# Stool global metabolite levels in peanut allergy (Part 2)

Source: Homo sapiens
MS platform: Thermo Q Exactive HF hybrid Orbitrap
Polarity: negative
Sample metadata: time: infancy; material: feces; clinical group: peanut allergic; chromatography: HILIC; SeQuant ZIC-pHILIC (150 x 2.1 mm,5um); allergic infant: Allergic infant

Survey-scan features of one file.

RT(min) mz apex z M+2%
12.86 424.148 5.0e4 - -
12.88 179.001 9.5e4 - -
12.88 143.034 5.6e4 - -
12.91 247.031 1.5e5 - -
12.91 245.150 8.3e4 1 -
12.91 103.022 4.9e4 - -
12.95 128.035 7.7e4 - -
12.95 402.104 5.2e4 - -
13.00 115.076 8.2e4 - -
13.00 113.023 6.7e4 - -
13.00 92.021 4.5e4 - -
13.02 166.054 7.8e4 - -
13.04 131.034 5.7e4 - -
13.06 111.008 2.6e5 1 -
13.06 132.985 1.9e5 - -
13.06 407.083 7.2e4 1 -
13.06 333.059 6.7e4 - -
13.06 187.024 6.2e4 - -
13.06 192.051 5.0e4 - -
13.11 323.062 7.7e4 - -
13.11 299.136 5.7e4 - -
13.11 115.039 4.7e4 - -
13.11 200.986 4.4e4 - -
13.13 121.029 1.3e5 - -
13.13 71.013 1.2e5 - -
13.13 101.060 1.2e5 - -
13.13 115.076 8.7e4 - -
13.13 132.030 5.2e4 - -
13.13 171.138 5.2e4 - -
13.13 166.957 5.1e4 - -
13.13 90.027 4.7e4 - -
13.15 133.378 6.9e4 - -
13.15 381.115 6.6e4 - -
13.17 190.035 2.5e5 1 -
13.17 91.039 6.3e4 - -
13.17 216.135 5.5e4 - -
13.17 116.006 4.7e4 - -
13.20 113.024 1.1e5 - -
13.20 102.055 6.1e4 - -
13.20 343.090 4.7e4 - -
13.20 119.034 4.7e4 - -
13.22 130.087 1.4e5 - -
13.22 71.013 1.4e5 - -
13.22 205.035 8.3e4 - -
13.22 621.189 6.8e4 1 -
13.22 189.003 5.4e4 - -
13.24 544.189 1.0e5 1 -
13.24 163.038 9.1e4 - -
13.24 131.034 9.0e4 - -
13.24 132.650 7.6e4 - -
13.24 114.055 5.1e4 - -
13.24 115.039 4.7e4 - -
13.26 137.532 4.6e4 - -
13.28 493.216 5.4e4 - -
13.28 513.110 4.7e4 1 -
13.30 343.124 2.1e5 1 -
13.30 143.034 1.3e5 - -
13.30 117.018 1.3e5 - -
13.30 322.078 7.6e4 - -
13.30 165.019 7.2e4 - -
13.32 323.098 1.8e5 1 -
13.32 98.024 8.7e4 - -
13.34 133.040 2.4e5 - -
13.41 189.051 1.6e5 1 -
13.41 128.035 1.0e5 - -
13.41 355.088 9.6e4 1 -
13.41 422.178 6.3e4 1 -
13.41 180.059 4.6e4 - -
13.48 91.039 6.4e4 - -
13.48 274.141 6.2e4 - -
13.48 437.141 6.1e4 1 -
13.50 95.013 3.0e5 - -
13.53 92.000 1.8e5 - -
13.53 149.008 1.7e5 - -
13.53 141.019 1.5e5 1 -
13.53 206.991 6.7e4 - -
13.53 102.055 4.6e4 - -
13.53 134.960 4.5e4 - -
13.55 245.125 6.8e4 - -
13.57 129.019 8.1e4 - -
13.57 152.986 7.3e4 - -
13.57 177.022 5.4e4 - -
13.61 355.052 3.5e5 1 -
13.61 235.075 6.9e4 - -
13.61 300.072 5.0e4 - -
13.64 328.065 1.2e5 1 -
13.64 223.046 6.8e4 - -
13.64 131.034 5.6e4 - -
13.66 295.067 1.1e5 - -
13.66 319.060 4.9e4 - -
13.68 166.054 8.7e4 - -
13.70 176.020 1.9e5 - -
13.73 225.051 6.1e4 - -
13.77 317.147 1.8e5 1 -
13.77 74.993 9.8e4 - -
13.77 503.162 6.7e4 - -
13.77 90.027 5.2e4 - -
13.79 325.114 2.3e5 1 -
13.79 175.024 9.2e4 - -
13.79 336.094 6.8e4 1 -
13.79 345.094 4.5e4 - -
13.82 332.110 6.2e4 - -
13.89 201.124 6.3e4 1 -
13.91 179.019 4.5e4 - -
13.93 353.073 1.1e5 1 -
13.93 91.039 7.2e4 - -
13.93 317.099 6.6e4 1 -
13.93 163.061 5.0e4 - -
13.99 735.220 1.7e5 1 9
13.99 322.078 1.3e5 - -
13.99 241.058 1.3e5 1 -
13.99 375.105 6.5e4 1 -
14.01 134.960 4.6e4 - -
14.01 89.039 4.4e4 - -
14.04 280.050 3.6e5 1 3
14.04 275.089 1.9e5 1 -
14.04 95.979 7.8e4 - -
14.04 706.242 5.1e4 - -
14.09 90.027 5.6e4 - -
14.11 114.055 4.7e4 - -
14.15 275.041 2.0e5 - -
14.15 206.038 5.4e4 - -
14.18 148.975 9.0e4 - -
14.18 438.125 5.8e4 1 -
14.18 89.008 4.6e4 - -
14.20 230.997 6.9e4 1 -
14.22 335.157 8.8e4 - -
14.22 118.998 7.9e4 - -
14.22 329.099 5.5e4 1 -
14.24 157.123 1.5e5 1 -
14.24 118.998 8.0e4 - -
14.24 166.957 7.9e4 - -
14.24 170.991 5.6e4 - -
14.26 259.013 1.5e5 - -
14.26 74.993 1.2e5 - -
14.26 148.976 6.9e4 - -
14.26 149.042 6.2e4 - -
14.29 203.103 1.5e5 1 -
14.29 91.039 7.5e4 - -
14.29 102.055 4.5e4 - -
14.31 358.599 7.6e4 2 -
14.34 290.088 2.2e5 - -
14.34 718.205 6.7e4 - -
14.36 307.151 3.7e5 1 -
14.36 190.035 9.7e4 - -
14.36 355.052 9.4e4 - -
14.36 146.045 8.2e4 - -
14.38 115.076 1.2e5 - -
14.38 89.008 4.5e4 - -
14.41 243.018 2.1e5 1 5
14.41 115.003 4.8e4 - -
14.43 92.021 5.6e4 - -
14.43 236.088 5.2e4 - -
14.45 665.215 1.1e5 1 -
14.45 143.034 5.7e4 - -
14.45 168.981 5.2e4 - -
14.45 98.024 4.5e4 - -
14.47 258.005 1.9e5 1 5
14.47 117.507 1.3e5 - -
14.47 101.060 1.1e5 - -
14.47 146.045 5.6e4 - -
14.47 154.014 5.1e4 - -
14.49 187.024 3.7e5 1 -
14.49 456.136 3.4e5 1 4
14.49 218.013 4.5e4 - -
14.51 115.003 6.9e4 - -
14.51 129.055 4.7e4 - -
14.54 89.008 4.4e4 - -
14.54 89.039 4.4e4 - -
14.58 375.105 5.8e4 1 -
14.60 275.041 2.6e5 1 -
14.60 121.029 1.6e5 - -
14.60 156.943 6.2e4 - -
14.60 189.088 4.6e4 - -
14.64 88.987 1.4e5 - -
14.64 122.967 5.5e4 - -
14.64 275.089 5.1e4 - -
14.66 369.068 3.0e5 1 3
14.66 259.046 6.4e4 1 -
14.66 188.939 4.8e4 - -
14.66 93.000 4.5e4 - -
14.68 95.979 6.8e4 1 -
14.70 224.140 1.6e5 1 -
14.70 166.957 7.4e4 - -
14.73 74.993 1.3e5 - -
14.73 91.039 8.7e4 - -
14.73 89.038 4.9e4 - -
14.75 203.056 1.5e5 - -
14.79 246.062 1.9e5 1 -
14.79 115.076 1.0e5 1 -
14.79 372.105 8.5e4 1 -
14.79 128.035 6.8e4 - -
14.79 261.073 6.4e4 1 -
14.84 90.027 6.1e4 - -
14.86 165.040 2.0e5 - -
14.86 96.942 1.3e5 - -
14.86 351.057 4.5e4 - -
14.88 96.976 2.0e5 - -
14.88 852.299 1.8e5 1 12
14.88 221.030 5.6e4 - -
